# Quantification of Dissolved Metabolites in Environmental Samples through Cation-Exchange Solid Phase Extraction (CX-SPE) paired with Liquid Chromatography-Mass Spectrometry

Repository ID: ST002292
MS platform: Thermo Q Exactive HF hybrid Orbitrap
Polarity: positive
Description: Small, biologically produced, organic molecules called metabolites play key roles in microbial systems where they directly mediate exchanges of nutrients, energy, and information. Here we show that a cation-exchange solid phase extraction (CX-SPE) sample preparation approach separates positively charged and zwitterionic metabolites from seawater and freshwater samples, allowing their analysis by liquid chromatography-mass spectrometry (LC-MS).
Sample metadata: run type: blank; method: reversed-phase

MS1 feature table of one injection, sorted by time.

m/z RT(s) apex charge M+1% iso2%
290.866 39 1.6e5 - - -
180.894 39 1.6e5 - - -
340.932 39 1.5e5 - - -
280.838 39 1.3e5 - - -
186.965 39 1.3e5 - - -
330.903 39 1.2e5 - - -
398.891 39 1.2e5 - - -
326.823 39 1.0e5 - - -
358.854 39 1.0e5 - - -
394.811 39 9.8e4 - - -
169.960 39 9.7e4 - - -
298.932 39 9.2e4 - - -
254.950 39 8.3e4 - - -
185.942 39 7.2e4 - - -
280.003 39 6.9e4 - - -
152.947 39 3.7e5 - - -
96.922 39 3.4e5 - - -
332.840 39 3.3e5 - - -
280.890 39 3.0e5 - - -
334.837 39 2.7e5 - - -
336.852 39 2.6e5 - - -
404.839 39 2.5e5 - - -
264.853 39 2.3e5 - - -
266.850 39 2.2e5 - - -
306.964 39 2.2e5 - - -
392.796 39 2.1e5 - - -
472.827 39 1.9e5 - - -
338.849 39 1.8e5 - - -
390.799 39 1.7e5 - - -
348.878 39 1.6e5 - - -
406.836 39 1.5e5 - - -
98.919 39 1.4e5 - - -
414.850 39 1.4e5 - - -
540.814 39 1.4e5 - - -
460.783 39 1.4e5 - - -
608.802 39 1.3e5 - - -
458.786 39 1.2e5 - - -
222.868 39 1.1e5 - - -
408.919 39 1.1e5 - - -
210.888 39 1.1e5 - - -
241.924 39 1.1e5 - - -
474.824 39 1.1e5 - - -
364.923 39 1.1e5 - - -
312.889 39 1.0e5 - - -
212.903 39 8.9e4 - - -
299.882 39 8.3e4 - - -
350.893 39 7.6e4 - - -
224.971 39 6.2e4 - - -
276.878 39 3.5e5 - - -
468.815 39 3.5e5 - - -
184.949 39 3.3e5 - - -
470.812 39 3.1e5 - - -
482.855 39 2.9e5 - - -
538.800 39 2.8e5 - - -
536.803 39 2.8e5 - - -
300.895 39 2.7e5 - - -
206.931 39 2.4e5 - - -
672.777 39 2.0e5 - - -
604.790 39 1.7e5 - - -
740.765 39 1.6e5 - - -
148.926 39 1.6e5 - - -
416.865 39 1.6e5 - - -
358.843 39 1.6e5 - - -
374.951 39 1.5e5 - - -
742.761 39 1.5e5 - - -
404.822 39 1.4e5 - - -
674.774 39 1.4e5 - - -
170.958 39 1.4e5 - - -
494.817 39 1.3e5 - - -
309.911 39 1.3e5 - - -
428.827 39 1.3e5 - - -
472.809 39 1.2e5 - - -
261.961 39 1.1e5 - - -
426.842 39 1.0e5 - - -
106.050 39 9.8e4 - - -
360.840 39 9.7e4 - - -
346.863 39 9.6e4 - - -
293.924 39 7.2e4 - - -
414.868 40 3.8e5 - - -
286.907 40 3.8e5 - - -
234.894 40 3.0e5 - - -
148.935 40 3.0e5 - - -
684.803 40 2.7e5 - - -
550.843 40 2.5e5 - - -
818.781 40 2.4e5 - - -
752.790 40 2.3e5 - - -
126.895 40 1.9e5 - - -
426.830 40 1.9e5 - - -
440.870 40 1.8e5 - - -
820.778 40 1.6e5 - - -
618.830 40 1.6e5 - - -
437.101 40 1.5e5 - - -
562.805 40 1.4e5 - - -
413.266 40 1.3e5 - - -
299.957 40 1.3e5 - - -
496.815 40 1.1e5 - - -
442.939 40 1.1e5 - - -
484.852 40 1.1e5 - - -
197.981 40 1.1e5 - - -
630.792 40 1.1e5 - - -
482.838 40 1.1e5 - - -
572.834 40 3.7e5 - - -
694.831 40 3.4e5 - - -
304.895 40 3.3e5 - - -
640.821 40 3.0e5 - - -
232.908 40 2.9e5 - - -
762.819 40 2.9e5 - - -
377.973 40 2.6e5 - - -
241.998 40 2.6e5 - - -
628.859 40 2.5e5 - - -
304.059 40 2.4e5 - - -
571.079 40 2.3e5 - - -
503.092 40 2.3e5 - - -
370.869 40 2.2e5 - - -
438.856 40 2.2e5 - - -
124.898 40 2.2e5 - - -
189.980 40 2.2e5 - - -
368.882 40 2.2e5 - - -
255.978 40 2.2e5 - - -
120.003 40 2.2e5 - - -
886.768 40 2.1e5 - - -
300.884 40 2.1e5 - - -
387.927 40 2.1e5 - - -
262.870 40 2.0e5 - - -
372.882 40 1.9e5 - - -
251.952 40 1.9e5 - - -
639.067 40 1.8e5 - - -
455.915 40 1.7e5 - - -
686.818 40 1.7e5 - - -
250.051 40 1.7e5 - - -
436.870 40 1.7e5 - - -
372.046 40 1.5e5 - - -
506.844 40 1.5e5 - - -
508.857 40 1.4e5 - - -
620.830 40 1.2e5 - - -
236.907 40 1.2e5 - - -
199.939 40 9.4e4 - - -
274.918 40 7.6e4 - - -
718.838 40 3.6e5 - - -
717.083 40 3.2e5 - - -
444.130 40 2.9e5 - - -
244.924 40 2.8e5 - - -
445.961 40 2.5e5 - - -
210.978 40 2.2e5 - - -
461.107 40 1.7e5 - - -
392.116 40 1.7e5 - - -
395.118 40 1.2e5 - - -
380.898 40 1.2e5 - - -
252.066 40 1.0e5 - - -
191.104 40 8.8e4 - - -
191.978 40 8.5e4 - - -
165.925 41 3.0e5 - - -
139.915 41 3.0e5 - - -
252.900 41 2.6e5 - - -
337.878 41 3.6e5 - - -
887.011 41 3.5e5 - - -
394.848 41 3.4e5 - - -
428.944 41 3.3e5 - - -
379.150 41 3.2e5 - - -
419.853 41 3.2e5 - - -
334.876 41 3.2e5 - - -
564.803 41 3.0e5 - - -
606.787 41 3.0e5 - - -
733.030 41 2.7e5 - - -
303.937 41 2.6e5 - - -
353.920 41 2.5e5 - - -
295.894 41 2.4e5 - - -
279.926 41 2.4e5 - - -
233.971 41 2.3e5 - - -
254.915 41 2.2e5 - - -
424.870 41 2.1e5 - - -
605.060 41 2.0e5 - - -
268.943 41 2.0e5 - - -
631.075 41 1.9e5 - - -
210.964 41 1.7e5 - - -
125.939 41 1.7e5 - - -
509.848 41 1.7e5 - - -
520.082 41 1.6e5 - - -
189.985 41 1.4e5 - - -
648.053 42 3.7e5 - - -
123.965 42 3.6e5 - - -
103.956 42 3.6e5 - - -
457.834 42 2.8e5 - - -
103.051 42 2.4e5 - - -
203.053 42 2.4e5 - - -
136.062 42 2.2e5 - - -
374.893 42 2.0e5 - - -
156.077 42 2.0e5 - - -
120.066 42 1.9e5 - - -
164.092 42 1.8e5 - - -
464.128 42 1.8e5 - - -
375.139 42 1.2e5 - - -
213.280 42 1.0e5 - - -
796.017 42 9.0e4 - - -
178.059 42 7.7e4 - - -
182.970 42 7.6e4 - - -
268.981 42 2.7e5 - - -
202.107 42 2.5e5 - - -
626.062 42 2.2e5 - - -
400.222 42 2.1e5 - - -
